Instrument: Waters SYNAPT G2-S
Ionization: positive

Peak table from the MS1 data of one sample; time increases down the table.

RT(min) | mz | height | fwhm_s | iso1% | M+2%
5.59 | 100.950 | 3.1e2 | 5 | - | -
5.59 | 134.936 | 1.8e2 | 11 | - | -
5.59 | 219.894 | 1.1e2 | 9 | - | -
5.59 | 214.139 | 2.8e2 | 6 | - | -
5.59 | 111.962 | 1.6e2 | 9 | - | -
5.59 | 247.890 | 1.0e2 | 9 | - | -
5.59 | 116.022 | 9.6e1 | 8 | - | -
5.59 | 112.046 | 8.5e1 | 4 | - | -
5.60 | 161.091 | 2.9e2 | 2 | - | -
5.60 | 192.935 | 2.4e2 | 6 | - | -
5.60 | 114.965 | 2.0e2 | 6 | - | -
5.60 | 126.981 | 1.0e2 | 6 | - | -
5.62 | 170.973 | 3.8e2 | 5 | - | -
5.62 | 127.972 | 2.1e2 | 8 | - | -
5.62 | 117.929 | 1.8e2 | 5 | - | -
5.62 | 143.954 | 1.3e2 | 3 | - | -
5.62 | 218.105 | 1.1e2 | 4 | - | -
5.63 | 192.944 | 3.4e2 | 3 | - | -
5.63 | 144.073 | 2.9e2 | 5 | - | -
5.63 | 229.137 | 2.7e2 | 8 | - | -
5.64 | 136.916 | 1.5e2 | 17 | - | -
5.64 | 195.998 | 1.2e2 | 6 | - | -
5.64 | 207.980 | 1.1e2 | 6 | - | -
5.64 | 413.277 | 1.8e2 | 6 | - | -
5.64 | 103.949 | 1.8e2 | 12 | - | -
5.64 | 130.059 | 1.6e2 | 7 | - | -
5.64 | 115.958 | 1.2e2 | 9 | - | -
5.64 | 140.990 | 1.2e2 | 6 | - | -
5.65 | 268.911 | 3.2e2 | 5 | - | -
5.65 | 137.958 | 2.8e2 | 8 | - | -
5.65 | 142.960 | 2.4e2 | 7 | - | -
5.65 | 135.073 | 1.5e2 | 5 | - | -
5.65 | 258.885 | 1.4e2 | 8 | - | -
5.68 | 219.054 | 2.8e2 | 8 | - | -
5.68 | 122.054 | 2.1e2 | 8 | - | -
5.68 | 275.047 | 2.0e2 | 4 | - | -
5.68 | 199.145 | 1.9e2 | 6 | - | -
5.68 | 118.080 | 1.8e2 | 12 | - | -
5.68 | 215.122 | 1.7e2 | 5 | - | -
5.69 | 279.864 | 9.3e1 | 8 | - | -
5.70 | 138.984 | 1.6e2 | 16 | - | -
5.70 | 114.961 | 1.6e2 | 9 | - | -
5.70 | 170.091 | 1.4e2 | 9 | - | -
5.70 | 160.958 | 8.9e1 | 5 | - | -
5.71 | 171.144 | 4.6e2 | 9 | - | -
5.71 | 136.107 | 2.3e2 | 3 | - | -
5.71 | 429.251 | 1.9e2 | 9 | - | -
5.71 | 138.966 | 1.7e2 | 6 | - | -
5.71 | 233.097 | 1.4e2 | 3 | - | -
5.71 | 152.975 | 1.3e2 | 6 | - | -
5.72 | 181.104 | 1.8e2 | 6 | - | -
5.72 | 184.990 | 1.8e2 | 9 | - | -
5.73 | 236.937 | 2.7e2 | 10 | - | -
5.73 | 268.909 | 2.6e2 | 6 | - | -
5.73 | 95.965 | 1.0e2 | 4 | - | -
5.73 | 97.986 | 1.0e2 | 7 | - | -
5.73 | 128.101 | 6.9e1 | 5 | - | -
5.73 | 284.236 | 2.0e2 | 4 | - | -
5.73 | 116.970 | 1.9e2 | 7 | - | -
5.74 | 225.107 | 3.3e2 | 3 | - | -
5.74 | 130.002 | 1.3e2 | 4 | - | -
5.74 | 133.059 | 9.9e1 | 5 | - | -
5.74 | 140.961 | 8.8e1 | 4 | - | -
5.75 | 144.075 | 3.8e2 | 9 | - | -
5.75 | 201.107 | 3.0e2 | 5 | - | -
5.75 | 97.953 | 1.6e2 | 2 | - | -
5.75 | 138.958 | 1.6e2 | 3 | - | -
5.76 | 191.935 | 4.7e2 | 3 | - | -
5.76 | 215.086 | 2.5e2 | 13 | - | -
5.77 | 245.097 | 2.5e2 | 3 | - | -
5.77 | 156.955 | 1.7e2 | 11 | - | -
5.77 | 115.000 | 1.1e2 | 14 | - | -
5.78 | 312.325 | 3.1e2 | 3 | - | -
5.78 | 149.018 | 2.8e2 | 12 | - | -
5.78 | 125.979 | 2.7e2 | 8 | - | -
5.78 | 199.177 | 2.0e2 | 2 | - | -
5.78 | 195.119 | 1.9e2 | 3 | - | -
5.78 | 192.937 | 1.5e2 | 9 | - | -
5.78 | 111.086 | 1.0e2 | 4 | - | -
5.79 | 163.035 | 1.7e2 | 5 | - | -
5.79 | 209.976 | 1.5e2 | 4 | - | -
5.79 | 258.883 | 1.3e2 | 5 | - | -
5.79 | 140.062 | 1.3e2 | 9 | - | -
5.79 | 302.077 | 1.1e2 | 7 | - | -
5.79 | 140.994 | 1.0e2 | 10 | - | -
5.80 | 275.048 | 2.5e2 | 6 | - | -
5.80 | 174.146 | 1.8e2 | 5 | - | -
5.80 | 112.961 | 1.4e2 | 13 | - | -
5.80 | 187.090 | 1.0e2 | 6 | - | -
5.81 | 141.978 | 3.5e2 | 3 | - | -
5.81 | 136.924 | 1.6e2 | 4 | - | -
5.81 | 99.963 | 1.1e2 | 11 | - | -
5.81 | 141.930 | 9.8e1 | 4 | - | -
5.81 | 261.130 | 2.3e2 | 10 | - | -
5.81 | 211.093 | 1.6e2 | 10 | - | -
5.81 | 110.002 | 1.6e2 | 5 | - | -
5.81 | 177.125 | 1.5e2 | 3 | - | -
5.82 | 208.941 | 2.5e2 | 3 | - | -
5.82 | 151.917 | 2.5e2 | 15 | - | -
5.82 | 133.079 | 1.3e2 | 7 | - | -
